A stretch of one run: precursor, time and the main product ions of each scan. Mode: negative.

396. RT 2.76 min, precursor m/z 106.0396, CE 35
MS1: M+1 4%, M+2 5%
64.0178:11 65.0130:17 68.9945:1 77.0716:1 106.0395:100

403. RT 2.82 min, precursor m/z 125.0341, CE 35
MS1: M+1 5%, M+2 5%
79.9559:3 94.9793:3 120.9677:3 125.0341:100

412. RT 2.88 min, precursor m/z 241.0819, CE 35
113.0774:91 139.0199:96 146.0426:88 197.1534:100

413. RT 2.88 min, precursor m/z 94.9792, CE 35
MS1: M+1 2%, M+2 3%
76.9685:100 77.9682:1 94.9790:63

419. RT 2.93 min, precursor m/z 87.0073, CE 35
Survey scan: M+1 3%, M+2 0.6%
59.0124:8 77.9730:5 87.0072:100

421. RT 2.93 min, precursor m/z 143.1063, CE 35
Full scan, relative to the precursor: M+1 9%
72.0076:5 74.0232:16 87.0068:2 99.0436:11 99.0802:3 143.1061:100

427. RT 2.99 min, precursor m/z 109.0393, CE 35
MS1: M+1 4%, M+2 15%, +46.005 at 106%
53.9003:40 79.9557:100 82.0851:47 83.0122:65 87.0374:48 105.0149:52

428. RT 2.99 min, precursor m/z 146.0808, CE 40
59.0123:56 61.9869:100 77.8244:59 80.5318:59 92.3126:60 96.6288:58 99.8197:57 109.8493:68 125.7565:63

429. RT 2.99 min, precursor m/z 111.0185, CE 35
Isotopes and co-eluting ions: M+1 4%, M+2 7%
68.9943:100 85.0279:8 97.9061:6 104.0198:6

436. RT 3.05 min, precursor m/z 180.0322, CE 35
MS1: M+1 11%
72.9916:25 74.9948:17 88.0792:7 119.0488:43 135.0438:77 154.9258:8 159.1656:7 160.9287:7 163.0387:100

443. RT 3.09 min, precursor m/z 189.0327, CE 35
63.4615:51 69.1954:56 91.1744:77 103.0573:63 110.3144:54 147.0473:100

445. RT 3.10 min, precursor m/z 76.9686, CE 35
59.9656:1 76.9685:100

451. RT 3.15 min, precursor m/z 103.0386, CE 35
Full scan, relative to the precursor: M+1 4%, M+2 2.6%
59.0124:100 60.0157:2 73.0280:3 83.1106:1 103.0386:26

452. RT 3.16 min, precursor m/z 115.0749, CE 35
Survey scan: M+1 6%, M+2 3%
59.0123:5 71.0123:25 71.0488:20 73.0395:4 74.0232:11 97.0281:4 98.0236:4 99.9242:13 115.0749:100

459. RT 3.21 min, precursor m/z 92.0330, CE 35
65.0131:1 73.0099:1 74.0224:3 75.9887:1 90.0174:2 92.0329:100

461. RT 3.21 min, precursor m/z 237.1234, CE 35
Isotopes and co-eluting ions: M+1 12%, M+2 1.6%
53.0714:1 66.0720:1 72.9682:3 107.0491:2 193.1332:18 194.9155:2 237.1235:100

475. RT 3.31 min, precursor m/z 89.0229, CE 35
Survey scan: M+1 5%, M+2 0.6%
71.0124:3 87.0075:2 89.0229:100

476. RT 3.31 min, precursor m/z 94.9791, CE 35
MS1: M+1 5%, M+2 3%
76.9685:100 77.9681:1 94.9791:58

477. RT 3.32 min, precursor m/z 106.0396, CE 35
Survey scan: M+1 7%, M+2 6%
64.0178:8 65.0131:16 103.9189:2 106.0395:100

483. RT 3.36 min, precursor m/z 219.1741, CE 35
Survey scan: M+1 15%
110.8963:1 135.0429:1 139.0381:1 157.0757:3 175.8009:1 219.1742:100

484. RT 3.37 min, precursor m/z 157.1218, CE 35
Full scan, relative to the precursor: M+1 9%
56.9941:1 113.0592:11 130.0396:4 134.9715:3 157.1219:100

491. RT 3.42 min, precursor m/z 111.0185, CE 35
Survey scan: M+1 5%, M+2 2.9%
54.9797:1 67.0171:1 75.0685:1 75.9979:1 83.0120:2 83.0488:1 87.0070:1 111.0185:100

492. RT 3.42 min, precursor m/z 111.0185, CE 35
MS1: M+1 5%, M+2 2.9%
54.6451:5 64.1550:7 65.2079:6 68.9942:100 76.3675:7 76.9684:10 91.0136:6 107.5241:7

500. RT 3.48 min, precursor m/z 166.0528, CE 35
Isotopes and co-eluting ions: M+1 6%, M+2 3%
68.9942:1 79.9558:42 80.9637:4 102.0546:1 106.9793:1 166.0529:100

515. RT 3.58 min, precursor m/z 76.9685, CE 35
75.9607:7 76.9686:100

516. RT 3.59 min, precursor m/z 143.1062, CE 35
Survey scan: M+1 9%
78.9987:3 99.0435:12 99.0798:2 125.0592:3 135.0263:2 143.1061:100

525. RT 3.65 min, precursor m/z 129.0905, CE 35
57.0324:19 59.0124:74 65.0364:19 67.0288:32 85.0644:38 87.0437:100 91.0286:65 97.0611:24

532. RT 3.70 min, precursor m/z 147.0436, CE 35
52.0073:20 61.9868:25 89.0229:79 105.0437:24 141.8289:23 147.0433:100

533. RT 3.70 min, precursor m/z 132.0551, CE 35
65.0132:6 68.9942:4 91.0286:4 107.0347:7 115.0191:12 115.9192:100 116.9193:6

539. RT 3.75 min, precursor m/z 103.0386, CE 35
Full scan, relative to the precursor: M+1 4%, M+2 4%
59.0123:1 73.0280:100 103.0385:19

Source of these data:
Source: Mus musculus
Acquired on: Thermo Q Exactive Orbitrap
Preparation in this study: Tissue homogenized in cold 80% methanol, dried, reconstituted in 50% acetonitrile; HILIC (ZIC-pHILIC) on Vanquish UHPLC with Q Exactive, polarity switching, 13C-glucose tracing.
Study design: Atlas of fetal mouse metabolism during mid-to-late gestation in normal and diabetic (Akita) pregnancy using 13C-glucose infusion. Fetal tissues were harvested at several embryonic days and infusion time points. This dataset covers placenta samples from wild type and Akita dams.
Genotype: Akita (diabetic dam)
Material: placenta
Method: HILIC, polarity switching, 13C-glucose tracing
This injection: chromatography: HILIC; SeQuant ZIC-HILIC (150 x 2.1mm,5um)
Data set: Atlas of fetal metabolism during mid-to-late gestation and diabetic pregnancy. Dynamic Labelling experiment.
